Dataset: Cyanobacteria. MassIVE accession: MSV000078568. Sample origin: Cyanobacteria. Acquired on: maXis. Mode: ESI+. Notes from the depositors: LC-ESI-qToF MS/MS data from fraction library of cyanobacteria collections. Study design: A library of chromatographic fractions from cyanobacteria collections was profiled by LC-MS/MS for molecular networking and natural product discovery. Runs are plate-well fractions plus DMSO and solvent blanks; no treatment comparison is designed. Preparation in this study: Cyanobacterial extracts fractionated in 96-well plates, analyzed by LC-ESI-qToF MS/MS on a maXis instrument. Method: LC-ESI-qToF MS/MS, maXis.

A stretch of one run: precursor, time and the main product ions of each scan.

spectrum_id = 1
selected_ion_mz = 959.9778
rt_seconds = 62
368.3436, 530 / 380.2913, 444 / 460.3097, 604 / 660.8482, 505 / 716.8475, 530 / 803.5611, 543 / 843.6475, 518 / 957.9813, 999 / 958.2181, 456
//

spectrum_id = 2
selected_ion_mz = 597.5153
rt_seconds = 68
136.9753, 209 / 424.4641, 130 / 442.4869, 107 / 452.4988, 121 / 453.9478, 149 / 463.4915, 176 / 465.3443, 105 / 499.0113, 109 / 519.4877, 685 / 519.9995, 176
528.4904, 999 / 528.6385, 126 / 529.0051, 373 / 529.9892, 126 / 558.4990, 371 / 559.0012, 161 / 559.4936, 186 / 565.9576, 115
//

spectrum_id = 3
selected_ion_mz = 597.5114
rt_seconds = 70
95.0119, 127 / 136.9758, 154 / 377.4654, 182 / 395.4827, 150 / 442.4962, 173 / 453.4814, 129 / 472.4896, 145 / 498.9979, 131 / 519.4890, 999 / 519.9890, 226
520.4849, 352 / 520.9925, 129 / 528.4966, 640 / 528.6293, 115 / 545.9504, 159 / 558.4932, 405 / 558.9926, 175 / 559.4882, 131
//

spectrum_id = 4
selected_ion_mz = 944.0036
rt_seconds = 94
181.0811, 74 / 271.0835, 57 / 355.3396, 64 / 362.2003, 82 / 486.7680, 76 / 509.1318, 67 / 635.7550, 69 / 678.7768, 89 / 755.3151, 57 / 775.0012, 100
790.0158, 80 / 821.7775, 66 / 832.9346, 85 / 854.9506, 77 / 872.0765, 48 / 910.7724, 67 / 940.9748, 89 / 943.9926, 999
//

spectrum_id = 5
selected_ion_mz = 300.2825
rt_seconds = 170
95.0469, 103 / 100.0829, 101 / 140.1443, 194 / 162.9702, 122 / 185.1341, 108 / 198.0437, 107 / 209.0655, 108 / 212.1298, 101 / 219.1008, 282 / 220.1022, 146
221.0983, 221 / 221.1279, 101 / 235.0531, 146 / 250.0329, 103 / 263.1268, 120 / 263.7383, 101 / 264.0583, 103 / 300.2797, 999
//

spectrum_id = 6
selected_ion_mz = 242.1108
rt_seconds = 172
105.0734, 208 / 127.1343, 243 / 135.0888, 217 / 137.0971, 212 / 141.0565, 225 / 152.9921, 265 / 162.0533, 208 / 162.9743, 999 / 163.9693, 349 / 164.1120, 208
169.0281, 239 / 176.0759, 305 / 179.0807, 208 / 180.9779, 212 / 190.0048, 265 / 199.0831, 261 / 204.0372, 212 / 204.0969, 305
//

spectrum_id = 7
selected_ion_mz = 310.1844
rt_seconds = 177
109.0663, 184 / 123.0079, 173 / 123.0807, 216 / 126.9234, 195 / 135.0819, 206 / 136.9740, 195 / 161.1350, 180 / 170.1192, 173 / 184.0688, 173 / 209.0799, 245
223.0648, 180 / 226.1189, 177 / 241.3021, 216 / 243.0675, 188 / 250.1603, 999 / 251.1652, 260 / 291.1968, 202 / 308.1749, 184
//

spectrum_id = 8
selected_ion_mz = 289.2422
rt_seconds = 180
124.1166, 544 / 130.0818, 566 / 133.1022, 522 / 141.0234, 511 / 144.0981, 988 / 146.1106, 511 / 155.0775, 577 / 161.0364, 622 / 195.7899, 566 / 197.0898, 577
217.1653, 544 / 226.0799, 522 / 230.7813, 744 / 233.1768, 999 / 251.1324, 555 / 273.1928, 577 / 287.2401, 832 / 287.3145, 965
//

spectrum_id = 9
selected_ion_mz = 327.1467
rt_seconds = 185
105.0734, 268 / 129.0782, 268 / 171.1144, 444 / 213.0721, 398 / 223.0909, 453 / 235.1678, 476 / 251.1259, 273 / 271.1737, 361 / 272.1758, 661 / 273.1817, 282
275.1884, 328 / 289.1819, 393 / 290.1778, 375 / 291.1932, 999 / 303.2903, 273 / 307.1854, 361 / 309.2072, 370 / 325.2017, 388
//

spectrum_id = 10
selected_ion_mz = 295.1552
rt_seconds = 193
111.0792, 45 / 115.0234, 43 / 135.1175, 66 / 149.0989, 63 / 160.1317, 117 / 169.0800, 42 / 189.1276, 46 / 233.1195, 75 / 239.2076, 56 / 255.0848, 66
256.1149, 46 / 257.2532, 58 / 258.1158, 47 / 277.2160, 68 / 293.1219, 76 / 293.1711, 93 / 293.2458, 99 / 295.1511, 999
//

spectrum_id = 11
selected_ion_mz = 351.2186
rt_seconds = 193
107.0492, 85 / 123.0852, 102 / 160.0858, 90 / 163.1472, 104 / 181.0919, 98 / 188.1277, 94 / 217.1391, 96 / 223.1302, 106 / 249.0961, 110 / 254.1005, 116
265.1463, 142 / 281.1499, 106 / 283.0887, 96 / 314.1053, 100 / 334.8635, 100 / 335.2218, 163 / 349.2003, 533 / 351.2145, 999
//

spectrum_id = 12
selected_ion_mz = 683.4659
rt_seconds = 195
100.1123, 101 / 111.1169, 56 / 151.9845, 55 / 166.0871, 95 / 196.1330, 999 / 197.1329, 162 / 202.0861, 60 / 246.1803, 56 / 295.1610, 107 / 329.1953, 56
420.0226, 64 / 441.2960, 156 / 500.1813, 57 / 553.1548, 69 / 554.3831, 221 / 555.3809, 57 / 681.3795, 66 / 683.4583, 207
//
